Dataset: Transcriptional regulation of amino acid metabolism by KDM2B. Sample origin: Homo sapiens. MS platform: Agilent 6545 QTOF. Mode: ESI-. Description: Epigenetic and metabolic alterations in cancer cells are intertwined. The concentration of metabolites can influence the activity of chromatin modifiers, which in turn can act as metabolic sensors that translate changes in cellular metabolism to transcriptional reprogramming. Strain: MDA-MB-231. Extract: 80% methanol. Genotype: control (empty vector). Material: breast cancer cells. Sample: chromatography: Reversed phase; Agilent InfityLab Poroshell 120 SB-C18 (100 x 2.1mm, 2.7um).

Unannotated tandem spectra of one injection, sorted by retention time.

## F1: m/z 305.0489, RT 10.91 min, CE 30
M/Z          height
=========================
130.015      18
131.013      15
154.992      9
173.027      34
174.024      100
175.019      51
181.009      12
192.990      5
201.013      14
216.990      8
218.031      4
220.983      22
224.997      6
243.031      7
244.026      5
244.983      15
261.044      11
262.039      14
264.990      11
286.041      8
287.039      54
288.033      44

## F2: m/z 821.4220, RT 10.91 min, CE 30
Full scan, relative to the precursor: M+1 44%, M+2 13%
M/Z          height
=========================
96.007       6
147.044      7
164.071      21
170.092      29
203.248      7
212.103      55
228.102      8
251.153      13
269.161      12
311.144      6
365.192      8
448.511      7
520.293      18
564.279      100
565.285      13
629.319      6
661.306      15
759.383      9
777.399      62
778.390      13
798.741      7

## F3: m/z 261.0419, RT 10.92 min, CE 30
M/Z          height
=========================
129.020      26
130.017      100
131.012      64
192.990      2
216.038      2
217.036      16
218.031      28
219.027      4
220.983      2
240.992      1
242.035      2
243.031      8
244.029      9
261.043      8

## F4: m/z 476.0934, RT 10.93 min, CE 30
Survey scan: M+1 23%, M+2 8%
M/Z          height
=========================
58.995       9
70.060       9
71.942       2
91.054       2
102.001      2
102.985      8
105.942      2
123.983      4
145.991      35
167.972      100
168.976      2
189.027      4
200.994      2
223.016      3
229.134      18
267.005      4
298.155      5
324.096      3
348.738      2
398.116      6
402.071      3
442.465      2

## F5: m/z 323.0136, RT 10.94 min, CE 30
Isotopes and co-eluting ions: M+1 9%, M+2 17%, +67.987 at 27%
M/Z          height
=========================
78.957       10
81.942       6
89.977       6
99.055       6
146.988      6
178.993      12
192.987      17
198.998      75
214.994      9
216.990      15
219.006      100
239.010      15
242.988      17
262.995      16
282.982      22
303.009      7

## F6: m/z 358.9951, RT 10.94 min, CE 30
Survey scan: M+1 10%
M/Z          height
=========================
115.039      5
137.931      4
228.990      4
234.999      4
254.986      100
255.990      5
274.992      14
278.989      5
298.992      5
314.032      4

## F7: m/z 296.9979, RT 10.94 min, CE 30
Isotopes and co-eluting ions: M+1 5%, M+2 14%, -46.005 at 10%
M/Z          height
=========================
63.041       2
68.994       50
83.024       4
112.984      100
137.070      4
142.993      3
144.990      8
158.062      2
162.998      4
169.007      3
170.223      2
173.021      2
180.113      6
193.008      2
204.991      2
216.990      3
226.995      5
229.134      14
236.997      2
256.983      8
276.993      6
296.996      5

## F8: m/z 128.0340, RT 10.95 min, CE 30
M/Z          height
=========================
56.379       29
70.737       100
104.886      24
128.034      67

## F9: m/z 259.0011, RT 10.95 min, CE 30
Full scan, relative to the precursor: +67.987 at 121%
M/Z          height
=========================
128.024      19
129.020      100
130.015      71
131.012      9
146.937      3
154.992      14
174.997      24
187.133      6
188.997      4
192.990      5
195.004      3
199.001      6
215.042      3
216.039      20
217.034      16
219.005      6
223.133      7
230.985      3
238.992      9
241.038      3
241.144      7
242.035      11

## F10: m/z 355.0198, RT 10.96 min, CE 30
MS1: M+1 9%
M/Z          height
=========================
112.061      4
190.994      5
204.988      16
206.987      7
210.999      59
231.005      100
232.007      5
239.010      4
242.984      5
247.003      5
249.998      5
251.014      27
270.980      12
274.997      9

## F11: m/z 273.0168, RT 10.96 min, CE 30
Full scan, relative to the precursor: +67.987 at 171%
M/Z          height
=========================
92.994       16
129.020      42
130.017      40
143.035      27
144.031      16
149.000      11
166.992      20
169.007      72
186.997      13
189.014      30
192.992      18
204.991      24
208.985      14
212.003      11
212.999      37
224.997      11
230.055      19
231.048      13
232.986      100
248.078      13
252.989      48
256.048      11

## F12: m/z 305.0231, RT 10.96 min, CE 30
M/Z          height
=========================
129.020      6
130.017      13
131.012      13
154.992      6
173.027      38
174.024      100
175.019      46
181.008      10
201.014      15
216.990      7
218.031      6
220.983      14
224.997      6
243.031      8
244.026      13
244.982      19
261.044      15
262.037      14
264.992      8
286.041      12
287.039      54
288.034      35

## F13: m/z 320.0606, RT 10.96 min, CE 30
M/Z          height
=========================
112.888      22
130.017      33
174.024      86
175.019      100
188.039      45
189.034      35
194.986      52
197.001      24
214.994      96
216.987      84
232.982      37
234.999      53
236.993      73
240.992      31
242.988      23
254.986      26
261.000      33
278.989      29
281.006      28
288.034      33
302.050      81
303.049      36

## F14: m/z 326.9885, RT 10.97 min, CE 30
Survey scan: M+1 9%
M/Z          height
=========================
89.986       2
242.988      100
262.991      4
266.988      10
272.731      3
326.987      3

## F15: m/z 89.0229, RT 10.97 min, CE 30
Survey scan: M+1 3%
M/Z          height
=========================
59.012       5
71.075       8
84.894       4
89.023       100

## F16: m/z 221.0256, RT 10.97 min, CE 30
M/Z          height
=========================
54.902       4
62.073       5
89.004       25
92.995       11
113.001      11
130.017      6
131.013      25
137.000      8
145.028      6
154.992      46
157.008      5
161.001      6
174.024      33
175.019      100
176.018      11
180.992      11
191.014      6
192.990      9
195.906      5
200.997      15
203.015      6

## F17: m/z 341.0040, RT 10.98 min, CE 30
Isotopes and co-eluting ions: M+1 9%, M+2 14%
M/Z          height
=========================
81.102       3
86.023       38
94.994       3
112.003      8
114.038      3
117.033      4
137.107      5
162.199      3
180.113      20
214.991      4
216.988      68
224.104      9
229.135      11
232.986      7
236.997      100
254.986      4
255.114      6
257.003      13
260.976      6
280.984      10
320.997      4

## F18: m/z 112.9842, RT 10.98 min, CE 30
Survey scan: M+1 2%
M/Z          height
=========================
68.994       100
71.956       3
95.232       2
112.985      3

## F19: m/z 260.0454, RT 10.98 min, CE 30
M/Z          height
=========================
128.023      5
129.020      60
130.017      100
131.012      27
154.991      4
174.997      2
192.990      3
216.038      9
217.036      27
218.031      10
220.983      3
240.990      3
242.035      7
243.031      12
260.046      7

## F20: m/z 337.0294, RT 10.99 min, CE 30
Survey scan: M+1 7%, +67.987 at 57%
M/Z          height
=========================
67.047       8
166.992      8
193.008      42
204.988      24
213.014      61
232.983      100
236.997      9
252.990      31
256.983      20
272.996      8
276.988      17
277.238      8
296.996      12
310.229      8

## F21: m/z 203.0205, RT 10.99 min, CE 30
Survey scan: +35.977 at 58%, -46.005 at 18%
M/Z          height
=========================
116.995      4
129.020      8
130.017      23
131.012      3
148.026      1
156.018      1
157.015      36
158.011      100
160.027      2
173.027      2
174.024      4
182.988      6

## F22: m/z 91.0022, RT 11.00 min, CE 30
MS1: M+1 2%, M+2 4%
M/Z          height
=========================
52.632       88
56.926       87
61.361       82
72.938       100
84.526       92

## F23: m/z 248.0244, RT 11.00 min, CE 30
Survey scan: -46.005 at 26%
M/Z          height
=========================
70.885       12
130.017      13
130.991      72
168.989      11
173.027      14
174.024      52
175.019      31
176.997      9
178.990      9
180.988      17
188.997      11
198.998      9
201.021      12
202.020      66
203.015      38
206.987      14
209.002      11
217.036      25
218.031      100
219.026      47
226.992      14
228.990      26

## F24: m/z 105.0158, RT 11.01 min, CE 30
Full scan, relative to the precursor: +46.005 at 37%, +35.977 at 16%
M/Z          height
=========================
55.074       36
63.709       29
64.902       32
71.115       100
93.593       35
94.896       30

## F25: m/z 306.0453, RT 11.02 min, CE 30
M/Z          height
=========================
130.016      18
131.012      25
158.986      5
173.027      15
174.024      88
175.019      100
178.993      5
181.008      6
201.016      6
216.987      6
218.031      5
220.983      6
242.988      6
244.026      13
244.983      5
262.038      22
263.035      8
264.988      6
266.988      8
287.039      25
288.033      66
289.032      23

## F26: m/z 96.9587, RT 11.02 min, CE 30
M/Z          height
=========================
71.685       2
78.957       64
79.956       5
96.958       100

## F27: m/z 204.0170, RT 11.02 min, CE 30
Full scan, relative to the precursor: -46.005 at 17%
M/Z          height
=========================
116.994      2
129.020      3
130.017      20
131.012      21
148.026      1
149.022      1
157.015      12
158.011      100
159.008      87
160.027      1
161.022      2
164.996      2
174.024      4
175.019      3
182.988      2
204.017      1

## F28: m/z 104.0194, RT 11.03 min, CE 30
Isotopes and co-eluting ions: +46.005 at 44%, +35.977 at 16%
M/Z          height
=========================
63.557       71
71.974       100
77.106       76

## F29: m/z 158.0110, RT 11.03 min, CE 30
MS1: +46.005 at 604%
M/Z          height
=========================
72.939       3
86.992       4
92.995       4
102.988      9
105.016      4
113.060      6
114.987      12
129.020      9
130.017      91
131.012      100
158.011      17

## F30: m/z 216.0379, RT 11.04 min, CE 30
M/Z          height
=========================
86.009       13
87.005       4
130.015      3
152.996      3
171.030      5
175.000      2
176.997      4
194.989      2
197.003      7
198.027      2
199.022      3
216.039      100

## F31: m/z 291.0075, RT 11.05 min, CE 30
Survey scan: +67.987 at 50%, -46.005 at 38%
M/Z          height
=========================
78.958       5
129.020      17
130.016      44
131.012      40
144.033      7
145.028      20
166.992      9
186.999      100
204.988      19
207.005      44
210.982      7
217.033      8
218.031      10
229.993      8
230.988      22
237.198      6
244.029      18
245.023      12
250.994      11
261.044      7
270.980      15

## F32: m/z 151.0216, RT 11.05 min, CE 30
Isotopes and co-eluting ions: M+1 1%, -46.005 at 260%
M/Z          height
=========================
72.942       6
94.987       6
104.020      18
105.016      100
122.951      8
130.015      11
131.012      27

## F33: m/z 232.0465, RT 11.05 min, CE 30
M/Z          height
=========================
68.994       6
86.008       3
87.005       7
99.924       2
100.025      2
101.004      7
102.004      7
112.985      3
115.919      3
116.995      3
146.081      3
164.996      2
166.992      3
182.986      3
187.871      2
190.992      7
193.008      3
204.988      5
210.999      6
212.996      4
230.281      2
232.047      100

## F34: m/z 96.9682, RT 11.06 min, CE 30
M/Z          height
=========================
70.143       5
78.957       100
79.956       9

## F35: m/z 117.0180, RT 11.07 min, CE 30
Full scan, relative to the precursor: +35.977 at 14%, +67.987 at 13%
M/Z          height
=========================
63.759       47
72.147       86
73.028       100
80.194       48
85.760       54
99.924       64
107.644      58

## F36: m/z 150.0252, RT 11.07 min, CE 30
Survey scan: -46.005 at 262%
M/Z          height
=========================
68.994       7
72.943       12
104.020      56
105.016      100
130.015      29
131.012      50
146.145      7

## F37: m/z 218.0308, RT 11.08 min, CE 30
M/Z          height
=========================
86.009       3
87.005       6
130.017      1
131.012      1
132.989      1
144.031      1
145.028      1
154.993      1
170.986      1
172.027      2
173.024      4
178.993      1
198.982      1
200.020      2
201.016      2
218.031      100

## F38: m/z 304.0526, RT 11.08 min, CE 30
M/Z          height
=========================
129.020      12
130.017      16
154.992      18
172.032      14
173.027      96
174.024      100
175.019      22
181.008      12
198.998      9
201.013      10
216.990      23
219.005      11
220.983      18
224.997      13
243.031      16
244.983      28
260.042      11
261.044      22
264.992      16
282.982      10
286.041      59
287.040      66

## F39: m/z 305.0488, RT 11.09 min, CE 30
M/Z          height
=========================
130.016      16
131.012      14
154.992      9
173.027      43
174.024      100
175.019      46
178.990      6
181.008      13
201.013      9
216.991      12
220.983      12
224.997      7
236.997      5
243.031      11
244.029      10
244.982      17
261.044      11
262.039      16
264.991      18
286.041      11
287.039      56
288.033      50

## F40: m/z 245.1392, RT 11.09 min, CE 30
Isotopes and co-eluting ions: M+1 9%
M/Z          height
=========================
59.013       32
87.007       7
114.023      5
115.019      5
125.096      3
165.128      5
176.997      7
178.993      4
180.988      25
183.138      41
184.986      5
185.117      100
186.120      9
187.096      4
202.036      4
204.988      68
216.039      9
217.033      5
218.031      4
224.994      58
227.128      12
245.139      56

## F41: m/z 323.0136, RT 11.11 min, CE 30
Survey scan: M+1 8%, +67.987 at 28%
M/Z          height
=========================
54.068       6
62.987       7
78.957       7
92.994       9
96.968       8
99.985       7
135.980      8
158.086      7
178.993      14
192.990      21
198.998      84
214.994      10
216.987      8
219.005      100
239.010      30
242.988      26
262.995      18
282.982      25

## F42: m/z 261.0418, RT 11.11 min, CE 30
M/Z          height
=========================
128.023      1
129.020      25
130.017      100
131.012      62
216.039      2
217.036      18
218.031      26
219.027      3
220.983      2
240.992      1
242.034      2
243.030      9
244.029      8
261.043      9

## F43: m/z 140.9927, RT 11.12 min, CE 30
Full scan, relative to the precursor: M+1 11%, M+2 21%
M/Z          height
=========================
57.653       51
64.220       44
71.768       100
79.244       56
79.465       57
85.801       49
110.222      50

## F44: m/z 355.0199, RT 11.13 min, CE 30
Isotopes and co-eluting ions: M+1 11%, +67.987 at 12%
M/Z          height
=========================
177.225      5
190.992      5
204.988      23
209.002      5
210.999      56
231.005      100
232.007      5
242.988      7
245.005      5
251.013      40
254.986      12
270.984      16
274.992      9
294.982      9
314.989      6

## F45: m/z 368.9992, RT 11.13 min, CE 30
M/Z          height
=========================
198.998      10
205.008      42
216.987      17
225.014      47
236.997      19
244.984      87
248.996      20
264.992      100
269.006      16
284.998      20

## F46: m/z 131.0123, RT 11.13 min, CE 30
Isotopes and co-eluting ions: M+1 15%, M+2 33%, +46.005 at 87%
M/Z          height
=========================
89.089       100
92.322       92
111.339      83
114.219      87

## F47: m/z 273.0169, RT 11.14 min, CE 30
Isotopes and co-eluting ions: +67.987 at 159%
M/Z          height
=========================
65.023       7
92.995       13
116.995      11
129.020      36
130.015      23
143.035      15
144.033      12
145.048      8
149.000      7
164.996      10
166.992      8
169.008      59
189.014      19
192.990      11
204.988      26
212.996      32
230.055      11
231.052      7
232.982      100
252.989      40

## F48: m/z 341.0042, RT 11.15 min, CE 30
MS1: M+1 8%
M/Z          height
=========================
216.990      59
232.986      4
236.997      100
238.000      4
240.988      3
257.003      19
260.980      7
277.006      3
280.984      7
300.993      3

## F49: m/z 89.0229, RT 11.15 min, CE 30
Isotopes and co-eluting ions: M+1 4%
M/Z          height
=========================
82.108       3
87.007       5
89.023       100

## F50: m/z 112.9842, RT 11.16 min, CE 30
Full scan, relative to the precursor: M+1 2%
M/Z          height
=========================
52.908       2
55.775       2
59.745       2
68.994       100
69.121       2
71.543       4
112.984      4

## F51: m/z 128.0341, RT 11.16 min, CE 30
M/Z          height
=========================
64.651       38
70.730       100
71.477       32
107.281      37
128.034      84

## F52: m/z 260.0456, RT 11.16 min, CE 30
M/Z          height
=========================
128.023      4
129.020      60
130.017      100
131.012      26
154.991      3
174.997      3
192.990      2
198.998      1
216.039      10
217.036      27
218.031      9
220.983      4
223.133      1
240.988      2
241.144      3
242.035      6
243.030      13
260.046      8

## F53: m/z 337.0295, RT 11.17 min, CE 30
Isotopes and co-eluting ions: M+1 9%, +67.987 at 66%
M/Z          height
=========================
62.035       9
163.185      11
166.994      17
193.006      50
204.988      25
209.005      13
213.013      72
228.990      16
232.986      100
236.997      33
248.996      12
252.990      29
256.983      32
276.988      20
296.996      19
307.204      12

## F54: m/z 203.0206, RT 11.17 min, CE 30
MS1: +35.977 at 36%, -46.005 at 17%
M/Z          height
=========================
116.995      4
129.020      7
130.017      19
131.012      2
154.992      1
157.015      34
158.011      100
160.027      2
173.027      3
174.024      4
182.986      7

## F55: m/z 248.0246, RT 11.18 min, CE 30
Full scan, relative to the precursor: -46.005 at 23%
M/Z          height
=========================
115.020      10
130.017      26
130.991      55
168.989      9
173.027      16
174.024      54
175.019      37
176.997      11
180.990      10
188.997      14
198.998      10
201.021      11
202.019      73
203.015      46
206.987      14
209.002      14
217.035      28
218.031      100
219.026      53
221.027      9
226.995      16
228.990      27

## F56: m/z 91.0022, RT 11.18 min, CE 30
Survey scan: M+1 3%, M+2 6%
M/Z          height
=========================
57.438       23
66.155       23
69.737       24
70.433       100
73.567       25

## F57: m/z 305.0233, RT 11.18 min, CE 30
M/Z          height
=========================
130.015      13
131.012      11
154.992      5
173.027      41
174.022      100
175.019      47
181.008      8
201.013      9
204.991      6
216.988      12
220.984      14
224.997      6
236.997      7
243.031      9
244.026      10
244.983      20
261.040      12
262.039      14
264.990      13
286.042      11
287.040      50
288.034      37

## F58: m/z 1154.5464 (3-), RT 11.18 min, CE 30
M/Z          height
=========================
260.106      19
368.195      21
378.143      38
388.201      100
389.205      23
560.245      31
741.351      30
881.733      19
900.402      28
901.402      25
1045.493     24
1060.171     21
1060.498     26
1098.505     26
1098.851     27
1099.162     21
1113.190     20
1266.097     24
1278.624     25
1287.604     24
1288.086     19
1345.634     21

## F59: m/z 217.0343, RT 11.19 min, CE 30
M/Z          height
=========================
72.942       1
85.012       1
86.008       6
87.005       6
90.950       1
130.017      2
131.012      1
133.009      1
144.033      1
146.986      1
149.001      1
170.136      1
171.030      1
172.027      4
173.952      1
176.997      2
197.003      2
199.025      2
200.020      3
217.033      100

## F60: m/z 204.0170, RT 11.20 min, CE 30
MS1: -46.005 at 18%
M/Z          height
=========================
116.995      1
129.020      3
130.017      20
131.012      21
148.026      1
149.024      1
157.015      11
158.011      100
159.008      93
160.027      2
161.022      2
164.995      2
174.022      4
175.019      3
182.985      2
185.002      1
204.017      1
